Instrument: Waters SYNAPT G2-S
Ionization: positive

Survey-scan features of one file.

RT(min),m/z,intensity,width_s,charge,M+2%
7.15,211.149,1.6e2,9,-,-
7.17,415.252,1.9e3,5,1,-
7.17,432.280,1.2e3,5,1,-
7.17,451.214,8.2e2,7,1,-
7.17,317.032,4.0e2,6,-,-
7.17,355.217,3.0e2,4,-,-
7.17,194.938,2.2e2,88,-,-
7.17,144.998,2.1e2,12,-,-
7.17,131.951,2.1e2,47,-,-
7.17,258.890,2.0e2,38,-,-
7.17,209.078,2.0e2,38,-,-
7.17,188.918,1.9e2,35,-,-
7.17,263.058,1.7e2,19,-,-
7.19,257.099,6.7e2,6,-,-
7.19,282.041,4.9e2,5,-,-
7.19,155.070,3.4e2,6,-,-
7.19,255.063,3.1e2,5,-,-
7.19,249.109,2.6e2,19,-,-
7.19,193.084,2.6e2,29,-,-
7.19,262.982,2.1e2,12,-,-
7.19,197.077,1.8e2,11,-,-
7.21,173.079,1.2e3,22,-,-
7.21,429.239,4.6e2,71,-,-
7.21,188.974,2.2e2,38,-,-
7.21,190.963,2.1e2,52,-,-
7.21,224.917,1.7e2,26,-,-
7.23,213.959,4.3e2,83,-,-
7.23,145.967,3.0e2,52,-,-
7.23,287.147,2.3e2,6,-,-
7.23,128.964,2.0e2,26,-,-
7.23,254.144,1.5e2,6,-,-
7.25,467.245,2.3e3,7,1,-
7.25,363.198,1.3e3,6,-,-
7.25,289.162,3.7e2,19,-,-
7.25,462.289,2.9e2,8,-,-
7.25,282.905,2.8e2,22,-,-
7.25,173.029,2.7e2,106,-,-
7.25,483.221,2.6e2,10,-,-
7.25,521.256,2.6e2,5,-,-
7.25,423.216,2.5e2,10,-,-
7.25,435.218,2.3e2,13,-,-
7.25,211.146,2.0e2,7,-,-
7.25,223.942,2.0e2,10,-,-
7.25,258.898,1.9e2,24,-,-
7.25,457.037,1.9e2,7,-,-
7.25,250.893,1.8e2,27,-,-
7.27,345.151,9.7e2,9,1,-
7.27,327.862,3.1e2,51,-,-
7.27,435.223,2.1e2,14,-,-
7.27,194.965,2.0e2,8,-,-
7.27,188.948,1.8e2,27,-,-
7.27,335.167,1.7e2,9,-,-
7.28,194.116,2.3e3,13,1,-
7.28,226.141,1.6e3,9,1,-
7.28,421.203,1.2e3,5,-,-
7.28,210.111,5.5e2,8,-,-
7.28,273.131,2.8e2,9,-,-
7.28,254.858,2.7e2,19,-,-
7.28,186.149,2.7e2,8,-,-
7.28,213.001,1.7e2,13,-,-
7.30,233.114,6.8e2,8,-,-
7.30,158.190,6.2e2,5,-,-
7.30,491.319,4.5e2,9,-,-
7.30,249.114,4.0e2,7,-,-
7.30,347.821,2.8e2,20,-,-
7.30,311.147,2.6e2,14,-,-
7.30,169.011,2.2e2,97,-,-
7.30,200.979,2.0e2,25,-,-
7.32,459.279,1.7e3,7,1,-
7.32,497.234,1.5e3,4,1,-
7.32,476.306,1.3e3,7,-,-
7.32,471.281,2.4e2,5,-,-
7.32,517.223,2.1e2,6,-,-
7.32,169.088,2.0e2,13,-,-
7.32,186.923,1.5e2,9,-,-
7.34,179.063,3.2e3,7,1,-
7.34,495.241,7.1e2,8,-,-
7.34,262.862,2.8e2,72,-,-
7.34,477.821,2.3e2,11,-,-
7.34,190.999,1.8e2,4,-,-
7.34,204.890,1.8e2,12,-,-
7.34,142.961,1.8e2,15,-,-
7.34,222.929,1.7e2,22,-,-
7.34,130.983,1.7e2,16,-,-
7.34,366.865,1.6e2,19,-,-
7.34,252.126,1.6e2,5,-,-
7.34,172.153,1.6e2,5,-,-
7.34,238.143,1.5e2,8,-,-
7.34,258.861,1.5e2,11,-,-
7.35,241.068,3.5e3,7,1,-
7.35,423.221,2.3e2,9,-,-
7.35,194.940,2.2e2,8,-,-
7.35,319.086,2.2e2,52,-,-
7.35,201.089,1.9e2,27,-,-
7.35,227.088,1.7e2,6,-,-
7.35,216.911,1.7e2,16,-,-
7.35,266.150,1.6e2,6,-,-
7.38,259.151,6.4e2,16,-,-
7.38,479.246,2.6e2,12,-,-
7.38,120.980,2.3e2,21,-,-
7.38,193.002,2.2e2,89,-,-
7.38,265.939,2.0e2,10,-,-
7.38,261.110,2.0e2,14,-,-
7.38,203.089,1.8e2,25,-,-
7.38,165.055,1.7e2,8,-,-
7.38,130.987,1.6e2,28,-,-
7.38,134.996,1.6e2,23,-,-
7.38,296.845,1.6e2,17,-,-
7.38,329.900,1.5e2,11,-,-
7.40,511.271,2.7e3,7,1,8
7.40,203.053,4.4e2,47,-,-
7.40,506.315,3.5e2,5,-,-
7.40,527.245,3.2e2,8,-,-
7.40,325.162,3.0e2,31,-,-
7.40,181.049,2.9e2,11,-,-
7.40,231.121,2.4e2,11,-,-
7.40,327.177,2.0e2,11,-,-
7.40,203.938,1.8e2,8,-,-
7.40,323.127,1.7e2,14,-,-
7.40,178.947,1.5e2,20,-,-
7.41,407.225,2.1e3,8,1,-
7.41,287.146,6.9e2,8,-,-
7.41,405.174,4.0e2,5,-,-
7.41,423.199,3.5e2,11,-,-
7.41,294.920,3.0e2,43,-,-
7.41,235.132,1.9e2,9,-,-
7.41,304.148,1.8e2,5,-,-
7.41,278.834,1.7e2,7,-,-
7.41,135.044,1.6e2,10,-,-
7.41,148.977,1.6e2,19,-,-
7.43,274.138,1.8e3,9,2,-
7.43,541.262,1.7e3,5,-,-
7.43,520.332,1.4e3,5,1,-
7.43,465.230,9.9e2,6,1,-
7.43,271.130,6.4e2,4,-,-
7.43,119.087,2.6e2,86,-,-
7.43,264.900,2.5e2,51,-,-
7.43,202.963,2.4e2,74,-,-
7.43,281.131,2.4e2,15,-,-
7.43,167.917,2.2e2,47,-,-
7.43,305.138,2.0e2,13,-,-
7.43,211.937,1.8e2,19,-,-
7.43,206.917,1.8e2,26,-,-
7.43,201.923,1.7e2,14,-,-
7.43,286.932,1.6e2,13,-,-
7.43,294.138,1.6e2,11,-,-
7.45,503.305,2.1e3,6,1,-
7.45,539.266,7.1e2,6,-,-
7.45,373.233,7.1e2,7,-,-
7.45,255.120,5.6e2,10,-,-
7.45,224.922,2.4e2,15,-,-
7.45,543.264,1.8e2,4,-,-
7.45,202.990,1.6e2,25,-,-
7.46,282.167,4.1e2,7,-,-
7.46,208.956,3.4e2,31,-,-
7.46,314.194,2.8e2,5,-,-
7.46,205.085,2.3e2,9,-,-
7.46,277.880,2.1e2,49,-,-
7.46,271.153,1.8e2,4,-,-
7.48,348.237,6.5e2,7,-,-
7.48,364.269,6.1e2,7,-,-
7.48,609.308,4.7e2,7,-,-
7.48,316.149,3.5e2,5,-,-
7.48,281.135,2.9e2,38,-,-
7.48,220.179,2.3e2,30,-,-
7.48,216.100,2.0e2,15,-,-
7.48,211.151,1.8e2,6,-,-
7.48,293.110,1.8e2,13,-,-
7.50,555.297,2.4e3,7,1,-
7.50,227.125,9.5e2,12,-,-
7.50,289.144,7.4e2,7,-,-
7.50,571.272,3.8e2,6,-,-
7.50,257.136,3.4e2,8,-,-
7.50,252.157,3.4e2,8,-,-
7.50,523.273,3.3e2,10,-,-
7.50,231.051,2.4e2,12,-,-
7.50,262.894,1.9e2,27,-,-
7.53,197.079,5.3e2,8,-,-
7.53,293.137,4.9e2,13,-,-
7.53,245.078,4.3e2,88,-,-
7.53,229.016,4.0e2,10,-,-
7.53,247.929,3.7e2,37,-,-
7.53,247.026,3.6e2,13,-,-
7.53,285.130,2.2e2,24,-,-
7.53,231.895,2.0e2,9,-,-
7.53,221.077,2.0e2,9,-,-
7.53,392.816,1.7e2,21,-,-
7.53,183.027,1.5e2,40,-,-
7.54,451.250,3.1e3,7,1,-
7.54,547.331,1.8e3,6,1,-
7.54,564.359,1.1e3,6,-,-
7.54,304.133,6.3e2,4,-,-
7.54,583.292,6.0e2,10,1,-
7.54,213.110,5.2e2,12,-,-
7.54,467.226,4.3e2,5,-,-
7.54,429.268,4.1e2,4,-,-
7.54,213.041,3.8e2,11,-,-
7.54,194.937,3.2e2,14,-,-
7.54,327.137,1.9e2,5,-,-
7.56,585.288,1.1e3,7,1,-
